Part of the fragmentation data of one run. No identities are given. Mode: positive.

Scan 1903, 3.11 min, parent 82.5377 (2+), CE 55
50.5169 (3), 55.0551 (9), 56.9656 (32), 58.5055 (4), 59.5220 (5), 62.0248 (4), 67.5106 (7), 71.0298 (100), 71.5300 (7), 72.0286 (6), 76.5160 (5), 80.0350 (27), 82.5378 (17), 91.5429 (3), 100.0249 (20), 118.0353 (4), 123.0404 (3), 148.9690 (3)

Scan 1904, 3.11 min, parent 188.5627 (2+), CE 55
56.9656 (9), 75.0269 (11), 97.0080 (18), 100.0219 (16), 105.0037 (9), 118.0655 (92), 142.0652 (16), 143.0730 (15), 144.0811 (35), 146.0602 (100), 147.0632 (9), 148.0547 (14), 160.0551 (29), 162.0705 (15), 166.0657 (8), 170.0602 (15), 178.0656 (47), 205.9474 (16)

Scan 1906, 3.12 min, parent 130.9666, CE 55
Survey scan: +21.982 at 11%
60.9872 (6), 71.9301 (5), 78.9977 (26), 88.1127 (3), 89.9405 (2), 97.0081 (100), 102.0137 (2), 107.9509 (5), 120.0239 (22), 125.9613 (3)

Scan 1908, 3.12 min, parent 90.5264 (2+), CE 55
54.1815 (4), 56.9656 (29), 60.9697 (4), 62.9226 (4), 63.2160 (4), 65.0393 (6), 68.4133 (5), 68.9528 (100), 71.1908 (5), 71.9300 (6), 72.9378 (6), 77.4274 (4), 87.0047 (10), 97.0099 (5), 108.2471 (4), 113.9641 (44), 115.9643 (8), 131.9745 (15)

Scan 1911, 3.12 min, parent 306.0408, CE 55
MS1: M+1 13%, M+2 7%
61.0115 (13), 78.9977 (9), 97.0081 (37), 120.0239 (6), 133.0078 (78), 151.0183 (88), 156.0237 (11), 174.0340 (8), 181.0111 (43), 187.0183 (100), 199.0216 (9), 205.0290 (55), 210.0351 (13), 234.9706 (9), 235.0217 (19), 253.0323 (9), 273.1294 (4), 283.0868 (12)

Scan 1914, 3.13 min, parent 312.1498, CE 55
72.0815 (15), 84.9603 (19), 132.0238 (43), 158.0395 (29), 160.0550 (100), 178.0779 (41), 179.0859 (100), 180.0891 (35), 183.0711 (21), 199.1023 (15), 207.8140 (11), 225.1182 (17), 243.1284 (23), 245.1078 (23), 253.1130 (11), 269.1078 (25), 271.1236 (17), 289.1339 (28)

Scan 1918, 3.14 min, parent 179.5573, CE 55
56.9656 (8), 70.0658 (4), 97.0082 (5), 107.0496 (7), 121.0651 (3), 151.9080 (3), 156.9745 (10), 164.0403 (2), 174.9851 (100), 177.0700 (2)

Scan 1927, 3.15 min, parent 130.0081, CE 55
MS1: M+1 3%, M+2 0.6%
60.9873 (7), 78.9977 (24), 97.0081 (100), 102.0136 (4), 120.0239 (24)

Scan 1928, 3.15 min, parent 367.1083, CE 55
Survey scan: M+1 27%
163.0287 (83), 199.9666 (58), 206.0068 (100), 207.0389 (48), 252.9820 (54), 261.7719 (53), 304.8798 (86)

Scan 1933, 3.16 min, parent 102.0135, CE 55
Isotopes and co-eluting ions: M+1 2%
60.9873 (10), 78.9977 (30), 97.0081 (100), 102.0135 (2)

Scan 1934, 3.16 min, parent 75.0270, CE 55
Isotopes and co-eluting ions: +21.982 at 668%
53.0030 (3), 56.0503 (2), 56.9656 (3), 57.0343 (2), 58.0296 (4), 58.9958 (15), 59.0171 (1), 60.0037 (12), 60.5207 (1), 60.8479 (1), 63.0701 (1), 66.1252 (1), 67.8202 (1), 68.3468 (1), 68.4041 (1), 71.1586 (1), 72.0286 (3), 75.0270 (100)

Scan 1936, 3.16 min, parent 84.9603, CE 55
56.0503 (2), 56.9656 (100), 69.0342 (3), 71.9526 (25), 84.9604 (96)

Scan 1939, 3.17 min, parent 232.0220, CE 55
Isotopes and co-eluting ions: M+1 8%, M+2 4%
61.0115 (21), 78.9977 (25), 97.0082 (100), 106.9924 (19), 120.0240 (8), 125.0028 (27), 130.0082 (4), 133.0078 (81), 148.0187 (3), 151.0184 (95), 156.0238 (7), 161.0027 (66), 174.0345 (4), 179.0133 (55), 184.0188 (10), 208.9551 (5), 209.0062 (9), 227.0168 (7)

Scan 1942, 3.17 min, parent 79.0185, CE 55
53.0394 (3), 56.4975 (2), 56.9656 (100), 58.5055 (3), 60.9873 (11), 67.5107 (18), 71.4864 (2), 75.5880 (2), 76.5159 (17), 79.0186 (6)

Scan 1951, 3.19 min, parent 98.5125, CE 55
56.9430 (4), 56.9656 (100), 68.9529 (73), 70.0659 (8), 71.0499 (4), 72.9379 (6), 81.0707 (7), 87.0048 (4), 90.9483 (3)

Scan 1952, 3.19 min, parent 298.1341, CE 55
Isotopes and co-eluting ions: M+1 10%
70.0660 (6), 84.0814 (5), 84.9604 (13), 132.0236 (5), 158.0394 (27), 160.0186 (7), 160.0551 (100), 176.0498 (6), 183.0706 (9), 188.0505 (5), 208.9804 (5), 211.1024 (10), 215.0607 (7), 229.1130 (56), 233.0718 (6), 257.1074 (25), 275.1184 (39), 298.1342 (6)

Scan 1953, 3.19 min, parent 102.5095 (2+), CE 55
60.9873 (9), 78.9977 (32), 97.0081 (100), 120.0239 (20)

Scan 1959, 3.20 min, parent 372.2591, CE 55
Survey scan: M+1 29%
56.9656 (52), 68.0752 (65), 89.0603 (99), 107.0496 (100), 151.9292 (56), 171.9729 (50), 177.0448 (48), 196.0552 (58), 214.0664 (59), 220.9829 (63), 236.2077 (50), 248.9186 (52), 269.9794 (53), 274.9928 (91), 329.7768 (59)

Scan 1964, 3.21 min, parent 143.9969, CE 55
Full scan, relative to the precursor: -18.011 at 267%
56.9502 (16), 59.9431 (18), 60.9871 (22), 62.9299 (60), 78.9976 (20), 84.9604 (82), 95.1139 (17), 97.0081 (100), 114.8491 (20), 120.0239 (84), 121.9665 (73), 125.0562 (18), 138.0340 (28)

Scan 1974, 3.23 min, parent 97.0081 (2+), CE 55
55.9353 (29), 56.6154 (3), 56.9656 (100), 60.9874 (3), 65.8029 (3), 66.9525 (5), 67.4530 (5), 67.9525 (7), 68.0501 (3), 68.4531 (8), 68.4570 (3), 69.0342 (5), 70.0658 (7), 72.9378 (4), 74.9760 (3), 78.9977 (8), 97.0082 (27), 120.0239 (4)

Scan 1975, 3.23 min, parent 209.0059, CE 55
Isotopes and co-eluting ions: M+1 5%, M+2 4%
61.0115 (21), 75.0271 (100), 78.9978 (8), 97.0082 (37), 106.9925 (5), 120.0239 (4), 125.0029 (11), 133.0079 (30), 151.0184 (32), 153.0701 (5), 156.0240 (4), 161.0027 (22), 174.9851 (22), 179.0133 (22), 181.0111 (3), 181.0651 (10), 184.9696 (8), 209.0060 (6)

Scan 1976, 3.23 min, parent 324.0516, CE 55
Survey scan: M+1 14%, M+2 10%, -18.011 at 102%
97.0083 (12), 132.0237 (9), 133.0079 (20), 138.0343 (16), 151.0184 (20), 174.0348 (18), 178.0778 (26), 179.0858 (100), 181.0116 (18), 187.0183 (33), 192.0451 (14), 204.9465 (16), 204.9573 (11), 204.9875 (27), 205.0292 (21), 235.0217 (12), 248.9771 (15), 304.8781 (13)

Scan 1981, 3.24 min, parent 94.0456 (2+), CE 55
55.0552 (16), 56.9656 (16), 63.1251 (16), 67.0550 (56), 73.9832 (16), 77.2889 (17), 82.4769 (28), 90.5314 (60), 91.0017 (60), 91.0548 (33), 91.4819 (48), 92.0000 (22), 99.5364 (27), 104.9083 (36), 121.9583 (34), 130.9584 (39), 148.9691 (100), 150.9658 (24)

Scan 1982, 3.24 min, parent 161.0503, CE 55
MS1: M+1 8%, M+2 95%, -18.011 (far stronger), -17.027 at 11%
55.0187 (3), 56.9656 (6), 78.9977 (7), 84.9605 (7), 91.0548 (3), 97.0082 (28), 105.0702 (3), 114.9713 (6), 115.9704 (3), 118.0655 (3), 120.0239 (14), 125.0028 (3), 133.0079 (7), 137.9872 (2), 138.0343 (100), 146.0309 (2), 151.0181 (10), 161.0503 (14)

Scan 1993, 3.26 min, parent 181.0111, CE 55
61.0114 (5), 70.0660 (3), 75.0270 (15), 78.9977 (8), 97.0081 (40), 120.0239 (3), 125.0712 (5), 133.0079 (5), 151.0184 (7), 152.0622 (45), 153.0701 (100), 153.1024 (2), 154.0735 (5), 169.0650 (4), 174.9851 (14), 179.0816 (3), 181.0111 (10)

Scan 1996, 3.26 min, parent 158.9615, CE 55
55.9352 (6), 56.9656 (3), 60.9873 (3), 72.9379 (3), 78.9977 (39), 97.0081 (100), 106.9924 (36), 120.0239 (7), 125.0028 (55), 128.9510 (2), 130.0084 (3), 148.0186 (4)

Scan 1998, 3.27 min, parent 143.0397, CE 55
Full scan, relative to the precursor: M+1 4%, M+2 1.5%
78.9978 (51), 81.0216 (12), 84.9603 (25), 97.0081 (86), 102.0137 (14), 107.0402 (10), 120.0239 (100), 138.0344 (28)

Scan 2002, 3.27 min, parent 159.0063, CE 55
55.9352 (6), 56.9656 (4), 72.9378 (3), 78.9977 (24), 97.0081 (100), 102.0135 (2), 106.9924 (31), 120.0238 (12), 125.0027 (49), 128.9509 (2), 130.0081 (6), 148.0186 (6)

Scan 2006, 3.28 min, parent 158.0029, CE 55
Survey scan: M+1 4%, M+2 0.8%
60.9874 (2), 78.9977 (35), 97.0081 (100), 106.9924 (39), 120.0240 (7), 125.0028 (54), 130.0081 (5), 148.0185 (3)

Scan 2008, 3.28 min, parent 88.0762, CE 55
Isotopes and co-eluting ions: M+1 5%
56.0503 (1), 61.0799 (1), 70.0659 (1), 71.0070 (1), 88.0763 (100)

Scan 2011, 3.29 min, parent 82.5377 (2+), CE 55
55.0551 (5), 56.0504 (5), 56.9656 (36), 59.5220 (4), 62.0247 (6), 67.5107 (6), 71.0298 (100), 71.5300 (8), 72.0286 (10), 77.0091 (5), 80.0351 (27), 80.9321 (2), 82.5378 (28), 91.5430 (3), 94.0456 (3), 100.0249 (21), 118.0355 (4), 121.9583 (3)

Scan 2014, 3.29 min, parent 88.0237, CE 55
67.9525 (91), 70.0658 (100), 88.0222 (71)

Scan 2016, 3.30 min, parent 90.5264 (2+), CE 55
55.9352 (5), 56.9656 (40), 58.5054 (5), 65.0394 (6), 67.5108 (10), 68.9528 (100), 72.9379 (12), 76.5159 (14), 77.5241 (5), 79.0185 (7), 87.0048 (12), 88.0238 (8), 113.9640 (33), 115.9646 (10), 116.9723 (5), 131.9745 (15), 154.9906 (5), 157.1065 (5)

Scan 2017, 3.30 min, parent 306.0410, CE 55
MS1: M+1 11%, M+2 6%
61.0115 (16), 78.9976 (7), 97.0081 (38), 120.0240 (4), 133.0078 (76), 151.0183 (92), 156.0236 (10), 174.0343 (6), 181.0111 (36), 187.0183 (100), 199.0217 (8), 205.0289 (55), 210.0345 (16), 234.9705 (6), 235.0216 (22), 253.0318 (10), 283.0871 (18), 301.0358 (3)

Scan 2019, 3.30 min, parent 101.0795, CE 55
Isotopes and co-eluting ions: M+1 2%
58.0296 (14), 60.9873 (9), 69.0343 (7), 78.9977 (31), 82.0657 (2), 97.0081 (100), 98.0605 (2), 101.0795 (25)

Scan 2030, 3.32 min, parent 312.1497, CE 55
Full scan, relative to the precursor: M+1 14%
70.0659 (7), 72.0816 (13), 84.9603 (14), 132.0240 (10), 158.0393 (27), 160.0550 (79), 178.0778 (38), 179.0859 (100), 180.0888 (21), 183.0710 (10), 203.9721 (16), 225.1181 (12), 243.1290 (21), 253.1132 (8), 269.1075 (21), 271.1230 (17), 289.1339 (26), 304.8738 (13)

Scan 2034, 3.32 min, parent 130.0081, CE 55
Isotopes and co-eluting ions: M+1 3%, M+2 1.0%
60.9873 (8), 78.9977 (26), 97.0081 (100), 102.0135 (3), 120.0239 (25)

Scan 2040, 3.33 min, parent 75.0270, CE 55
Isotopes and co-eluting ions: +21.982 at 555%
53.0031 (3), 53.9814 (1), 56.0503 (2), 56.9656 (1), 57.0343 (1), 58.0296 (2), 58.9958 (16), 60.0037 (9), 71.0170 (1), 71.0870 (1), 71.0949 (1), 71.5303 (1), 72.0286 (3), 75.0270 (100)

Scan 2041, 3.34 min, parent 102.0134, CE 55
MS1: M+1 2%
60.9873 (10), 78.9977 (31), 97.0081 (100), 102.0135 (2)

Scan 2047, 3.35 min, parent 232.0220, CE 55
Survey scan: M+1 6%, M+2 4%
60.9874 (3), 61.0115 (22), 78.9977 (27), 97.0081 (100), 106.9924 (21), 120.0240 (9), 125.0028 (24), 133.0078 (79), 148.0187 (3), 151.0183 (85), 156.0240 (6), 161.0027 (71), 174.0344 (4), 179.0132 (54), 184.0186 (8), 208.9550 (3), 209.0061 (10), 227.0164 (6)

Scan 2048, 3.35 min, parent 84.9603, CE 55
56.9656 (94), 69.0342 (3), 71.9526 (25), 84.9603 (100)

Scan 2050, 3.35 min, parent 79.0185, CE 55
56.5000 (2), 56.9656 (100), 58.5053 (5), 60.0452 (3), 60.8528 (2), 60.9873 (10), 63.9985 (4), 65.6464 (2), 67.5106 (16), 72.9377 (3), 74.9761 (2), 76.5159 (18), 79.0185 (8), 79.0218 (3)

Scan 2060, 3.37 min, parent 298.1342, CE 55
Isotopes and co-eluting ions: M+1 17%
70.0659 (5), 84.0815 (5), 84.9603 (7), 142.0448 (5), 158.0393 (21), 160.0551 (100), 176.0500 (5), 178.0656 (5), 183.0712 (12), 188.0503 (5), 204.9871 (5), 211.1025 (6), 229.1129 (32), 252.1288 (3), 257.1077 (21), 275.1183 (33), 280.1248 (3), 298.1358 (4)

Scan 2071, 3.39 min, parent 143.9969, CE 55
53.0125 (15), 53.0576 (21), 56.9656 (22), 62.9299 (43), 78.9980 (23), 80.9382 (19), 84.9604 (46), 97.0081 (79), 120.0239 (100), 121.9664 (89), 133.8582 (17), 136.9409 (18), 138.0344 (38)

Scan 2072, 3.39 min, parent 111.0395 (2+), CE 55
55.0551 (25), 68.0503 (29), 68.9529 (68), 69.0706 (26), 70.9425 (44), 74.3667 (21), 86.9933 (44), 88.9532 (28), 93.0704 (20), 94.0294 (22), 96.5315 (38), 100.0250 (52), 105.0036 (100), 105.5366 (21), 106.0047 (47), 108.0394 (20), 203.3363 (37), 203.3479 (73)

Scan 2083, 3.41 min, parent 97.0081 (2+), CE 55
55.9352 (36), 56.9656 (100), 60.8614 (3), 64.7296 (4), 67.4531 (11), 67.9525 (11), 68.3887 (3), 68.4532 (13), 70.0659 (6), 72.9380 (5), 74.2715 (3), 78.9978 (6), 79.0549 (4), 90.9483 (4), 97.0080 (31), 106.8175 (3), 120.0239 (4), 128.9512 (4)

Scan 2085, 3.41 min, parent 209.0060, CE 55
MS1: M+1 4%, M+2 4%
61.0115 (20), 75.0270 (100), 78.9977 (9), 97.0081 (43), 106.9924 (6), 120.0238 (4), 125.0027 (11), 133.0078 (28), 151.0183 (35), 153.0701 (3), 156.0236 (4), 161.0026 (24), 174.9852 (14), 179.0132 (21), 181.0647 (7), 184.0187 (4), 184.9692 (5), 209.0060 (6)

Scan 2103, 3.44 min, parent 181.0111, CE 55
61.0114 (7), 70.0659 (3), 75.0270 (23), 78.9977 (11), 97.0081 (58), 120.0238 (7), 121.0653 (2), 125.0712 (11), 133.0077 (7), 151.0183 (11), 152.0622 (44), 153.0700 (100), 153.1022 (3), 154.0732 (5), 169.0649 (5), 174.9850 (13), 179.0811 (3), 181.0111 (13)

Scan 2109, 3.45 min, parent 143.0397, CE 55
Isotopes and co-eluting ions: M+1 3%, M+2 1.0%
56.0530 (7), 62.9699 (7), 70.9886 (7), 71.0437 (8), 71.0586 (7), 78.9977 (20), 84.9604 (9), 88.0950 (7), 97.0082 (75), 102.1375 (7), 103.0108 (8), 120.0239 (100), 138.0342 (26)

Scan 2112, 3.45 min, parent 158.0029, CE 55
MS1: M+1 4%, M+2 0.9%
60.9873 (3), 78.9977 (38), 97.0081 (100), 106.9924 (40), 120.0239 (8), 125.0028 (57), 130.0082 (5), 148.0186 (4)

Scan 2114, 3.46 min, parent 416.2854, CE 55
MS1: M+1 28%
62.9554 (49), 89.0604 (100), 145.8981 (49), 165.1129 (61), 180.9962 (52), 290.7540 (54), 297.7388 (48), 333.3231 (51), 364.9278 (49)

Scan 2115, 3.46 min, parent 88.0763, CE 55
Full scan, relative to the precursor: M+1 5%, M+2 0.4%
61.0210 (1), 70.0660 (1), 71.0135 (1), 72.9235 (1), 88.0763 (100)

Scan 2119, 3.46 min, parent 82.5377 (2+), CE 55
55.0551 (11), 56.9656 (39), 58.9986 (3), 59.5219 (3), 62.0247 (7), 67.5107 (6), 71.0298 (100), 71.5301 (11), 72.0286 (12), 76.5159 (3), 80.0351 (26), 80.9321 (3), 82.5377 (26), 91.5429 (3), 100.0248 (22), 118.0352 (7), 121.9583 (3), 148.9691 (3)

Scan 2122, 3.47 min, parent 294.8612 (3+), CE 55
71.9300 (26), 81.0705 (44), 84.0813 (40), 84.9603 (100), 99.0444 (23), 102.0918 (26), 102.9706 (27), 114.5654 (28), 123.1171 (28), 143.0938 (25), 145.0498 (67), 155.8997 (19), 178.9464 (18), 202.1076 (51), 216.1236 (24), 227.1383 (19), 285.1121 (40), 303.1222 (17)

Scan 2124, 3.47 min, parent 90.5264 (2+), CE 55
56.9656 (62), 65.8419 (9), 67.5107 (13), 68.3773 (7), 68.5034 (8), 68.9528 (100), 72.9379 (15), 76.5158 (10), 77.4498 (7), 79.0185 (15), 87.0047 (21), 102.7120 (8), 113.9641 (57), 115.9644 (11), 121.8292 (7), 129.1759 (9), 131.9744 (9), 161.8506 (7)

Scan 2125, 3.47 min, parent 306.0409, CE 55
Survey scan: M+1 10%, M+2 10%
61.0114 (16), 78.9977 (9), 97.0081 (42), 120.0238 (5), 133.0078 (79), 151.0183 (90), 156.0236 (11), 169.0081 (2), 174.0343 (7), 181.0111 (37), 187.0183 (100), 188.0217 (3), 199.0217 (8), 205.0289 (54), 210.0343 (15), 234.9705 (4), 235.0217 (19), 253.0321 (7)

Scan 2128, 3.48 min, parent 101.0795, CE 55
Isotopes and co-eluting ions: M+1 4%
58.0296 (15), 60.9873 (8), 69.0343 (8), 78.9977 (27), 97.0081 (100), 98.0606 (2), 101.0795 (27)

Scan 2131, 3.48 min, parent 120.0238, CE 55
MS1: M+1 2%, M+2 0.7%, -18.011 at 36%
55.0611 (24), 60.9873 (29), 78.9978 (34), 91.0681 (20), 97.0082 (94), 103.0548 (94), 120.0239 (100)

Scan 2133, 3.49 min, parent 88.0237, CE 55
66.9525 (71), 70.0658 (85), 71.0135 (73), 88.0222 (100)

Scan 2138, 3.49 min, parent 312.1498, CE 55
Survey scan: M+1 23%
72.0815 (14), 75.0270 (7), 84.9604 (13), 158.0394 (35), 160.0551 (100), 172.0190 (6), 178.0779 (40), 179.0859 (100), 180.0890 (32), 183.0713 (12), 190.0298 (9), 225.1183 (15), 243.1289 (19), 253.1131 (11), 269.1076 (32), 271.1240 (19), 287.1187 (10), 289.1342 (26)

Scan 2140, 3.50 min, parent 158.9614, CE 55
55.9352 (4), 56.9656 (4), 60.9873 (2), 72.9379 (2), 78.9977 (33), 97.0081 (100), 106.9924 (40), 120.0240 (9), 125.0028 (55), 130.0083 (4), 148.0186 (3)

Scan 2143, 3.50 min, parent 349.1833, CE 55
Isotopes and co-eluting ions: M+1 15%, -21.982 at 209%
70.0659 (2), 71.9468 (2), 77.9002 (2), 89.9968 (2), 114.0249 (2), 132.8717 (2), 279.3474 (2), 304.8769 (3), 349.1833 (100)

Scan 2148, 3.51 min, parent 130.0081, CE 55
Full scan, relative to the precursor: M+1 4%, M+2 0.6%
60.9873 (7), 78.9977 (25), 97.0081 (100), 102.0136 (3), 120.0239 (24), 125.0029 (2)

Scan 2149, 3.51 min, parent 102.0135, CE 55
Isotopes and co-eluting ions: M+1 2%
60.9873 (10), 78.9977 (29), 97.0081 (100)

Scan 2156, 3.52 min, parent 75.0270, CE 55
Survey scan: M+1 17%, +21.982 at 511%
53.0030 (3), 56.0502 (1), 56.9656 (1), 57.0343 (1), 57.9881 (1), 58.0296 (1), 58.9958 (13), 60.0037 (9), 67.9851 (1), 69.0539 (1), 72.0286 (2), 75.0270 (100)

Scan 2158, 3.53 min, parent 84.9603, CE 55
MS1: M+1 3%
56.0504 (3), 56.9656 (97), 67.0551 (2), 71.9526 (23), 84.9604 (100)

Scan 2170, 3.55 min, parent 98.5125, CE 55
55.0553 (2), 56.9432 (3), 56.9656 (100), 67.9526 (4), 68.9528 (79), 69.0344 (3), 70.0662 (7), 71.0501 (6), 72.9382 (8), 77.9583 (2), 81.0707 (5), 87.0049 (7), 90.9486 (5)

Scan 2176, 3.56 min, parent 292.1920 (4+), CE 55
81.0706 (39), 84.0815 (41), 95.0862 (19), 99.0448 (23), 102.0919 (25), 114.5657 (22), 123.1172 (49), 143.0942 (58), 145.0497 (86), 159.0651 (16), 181.0114 (22), 202.1073 (100), 216.1228 (16), 221.0603 (13), 227.1388 (18), 234.9712 (13), 247.9916 (17), 265.9734 (34)

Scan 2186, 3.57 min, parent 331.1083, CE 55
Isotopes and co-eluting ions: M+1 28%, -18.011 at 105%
52.0450 (22), 56.9656 (28), 59.9917 (24), 70.0659 (30), 86.0970 (59), 201.0816 (86), 206.1749 (22), 207.9889 (46), 223.2207 (22), 284.1552 (100), 304.8730 (38), 311.8602 (23), 312.1486 (31)

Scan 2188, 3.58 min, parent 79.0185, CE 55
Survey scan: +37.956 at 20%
56.9656 (100), 58.5055 (3), 58.6836 (2), 60.0451 (2), 60.9873 (8), 67.5107 (19), 70.0134 (3), 74.9761 (2), 76.5158 (18), 79.0185 (5)

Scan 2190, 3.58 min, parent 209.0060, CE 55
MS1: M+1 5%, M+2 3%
61.0115 (20), 75.0270 (100), 78.9977 (9), 97.0081 (44), 106.9924 (6), 120.0239 (5), 125.0028 (11), 133.0078 (31), 151.0184 (39), 153.0700 (6), 156.0238 (5), 161.0027 (24), 174.9852 (27), 179.0133 (22), 181.0650 (13), 184.0188 (5), 184.9694 (14), 209.0062 (5)

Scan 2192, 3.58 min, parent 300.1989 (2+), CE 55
81.0706 (42), 84.0815 (22), 86.0972 (59), 99.0446 (24), 102.0918 (100), 123.1172 (39), 130.0654 (20), 145.0496 (28), 159.0655 (24), 176.0139 (18), 185.0711 (18), 202.1074 (36), 205.7116 (17), 211.0866 (23), 216.1231 (19), 230.0245 (44), 244.9483 (16), 304.8791 (16)

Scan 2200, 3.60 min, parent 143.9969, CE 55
61.0445 (26), 62.9299 (67), 72.0815 (29), 78.9978 (26), 84.9603 (100), 97.0083 (80), 104.0525 (17), 120.0240 (98), 121.9666 (81), 138.0343 (35)

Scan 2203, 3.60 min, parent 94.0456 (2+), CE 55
63.2448 (15), 65.8272 (14), 67.0550 (41), 71.3385 (14), 80.9321 (26), 82.4768 (18), 90.5314 (32), 91.0017 (55), 91.4820 (26), 99.5364 (16), 104.9082 (26), 121.9581 (47), 123.9552 (17), 130.9586 (63), 132.9549 (16), 148.9690 (100), 150.9658 (30), 171.9847 (31)

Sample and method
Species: Bacteroides thetaiotaomicron
MS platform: Thermo Q-Exactive HF
Strain: ATCC 29148
Time: 24 h
Material: microbial cells
Treatment: 13C-labelled inulin tracer
Method: Fmoc-derivatization-LC-HRMS
Study: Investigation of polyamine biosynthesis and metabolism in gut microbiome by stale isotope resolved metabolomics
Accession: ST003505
